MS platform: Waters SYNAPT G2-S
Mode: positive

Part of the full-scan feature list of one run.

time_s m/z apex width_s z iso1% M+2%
132 254.100 1.3e3 30 - - -
132 283.096 1.2e3 11 - - -
133 276.105 1.9e3 65 - - -
133 451.357 1.2e3 14 - - -
134 399.245 1.5e3 35 - - -
134 776.561 1.4e3 50 - - -
134 422.466 1.3e3 18 - - -
134 237.074 1.2e3 10 - - -
134 153.071 1.1e3 12 - - -
134 283.045 1.1e3 16 - - -
135 273.112 1.5e3 10 - - -
135 501.182 1.3e3 26 - - -
136 293.102 2.0e3 19 - - -
136 381.163 2.0e3 76 - - -
136 405.160 1.8e3 91 - - -
136 311.129 1.4e3 26 - - -
136 474.459 1.3e3 63 - - -
136 392.204 1.3e3 14 - - -
137 277.088 2.2e3 15 - - -
137 220.061 1.2e3 22 - - -
138 348.130 2.8e3 18 - - -
138 614.475 2.2e3 43 - - -
138 343.126 1.4e3 9 - - -
138 326.139 1.3e3 12 - - -
138 175.073 1.3e3 46 - - -
138 457.154 1.2e3 20 - - -
139 288.089 2.2e3 18 - - -
139 825.761 1.5e3 55 - - -
139 425.189 1.3e3 11 - - -
139 271.114 1.2e3 46 - - -
139 488.502 1.2e3 18 - - -
139 395.187 1.2e3 13 - - -
139 214.105 1.1e3 12 - - -
139 376.352 1.1e3 19 - - -
140 401.137 1.3e3 17 - - -
141 367.155 1.7e3 11 - - -
141 205.083 1.4e3 48 - - -
142 186.058 2.6e3 16 - - -
142 349.136 2.1e3 25 - - -
144 186.063 2.0e3 23 - - -
144 370.145 1.5e3 60 - - -
144 523.464 1.4e3 58 - - -
144 479.208 1.3e3 37 - - -
145 128.060 1.3e3 18 - - -
147 333.140 1.8e3 47 - - -
148 373.137 2.7e3 70 - - -
148 212.125 2.3e3 14 - - -
148 259.077 1.7e3 47 - - -
148 402.219 1.6e3 9 - - -
148 336.145 1.3e3 12 - - -
148 348.179 1.1e3 10 - - -
149 456.238 2.1e3 86 - - -
150 390.162 1.3e3 25 - - -
151 452.198 2.0e3 118 - - -
151 349.132 1.7e3 20 - - -
151 176.071 1.7e3 16 - - -
151 403.094 1.4e3 53 - - -
151 409.175 1.3e3 30 - - -
151 360.083 1.3e3 10 - - -
151 305.041 1.2e3 51 - - -
151 318.072 1.1e3 8 - - -
152 797.730 1.4e3 80 - - -
152 286.216 1.3e3 31 - - -
152 165.989 1.3e3 32 - - -
152 214.086 1.3e3 39 - - -
152 618.339 1.2e3 28 - - -
152 356.112 1.2e3 24 - - -
152 557.437 1.1e3 35 - - -
153 473.128 1.4e3 51 - - -
153 328.206 1.3e3 42 - - -
153 616.452 1.3e3 11 - - -
153 408.357 1.1e3 13 - - -
154 334.130 3.1e3 31 - - -
154 336.214 1.1e3 8 - - -
156 276.085 2.4e3 9 - - -
156 249.139 2.1e3 97 - - -
156 576.401 1.2e3 16 - - -
156 834.605 1.1e3 10 - - -
157 288.085 2.3e3 72 - - -
157 392.204 1.2e3 12 - - -
158 281.086 2.8e3 73 - - -
158 277.086 1.4e3 21 - - -
158 153.071 1.2e3 40 - - -
158 343.148 1.1e3 14 - - -
159 367.149 1.3e3 12 - - -
159 134.094 1.2e3 26 - - -
160 375.092 2.1e3 111 - - -
160 285.213 1.4e3 29 - - -
160 615.171 1.1e3 8 - - -
160 431.149 1.1e3 24 - - -
161 334.125 2.1e3 11 - - -
161 398.188 1.4e3 26 - - -
161 303.062 1.2e3 24 - - -
162 186.056 1.9e3 29 - - -
162 418.219 1.7e3 10 - - -
162 838.772 1.4e3 61 - - -
162 417.028 1.2e3 22 - - -
162 425.203 1.2e3 9 - - -
162 472.444 1.1e3 24 - - -
164 275.102 1.0e4 160 - - -
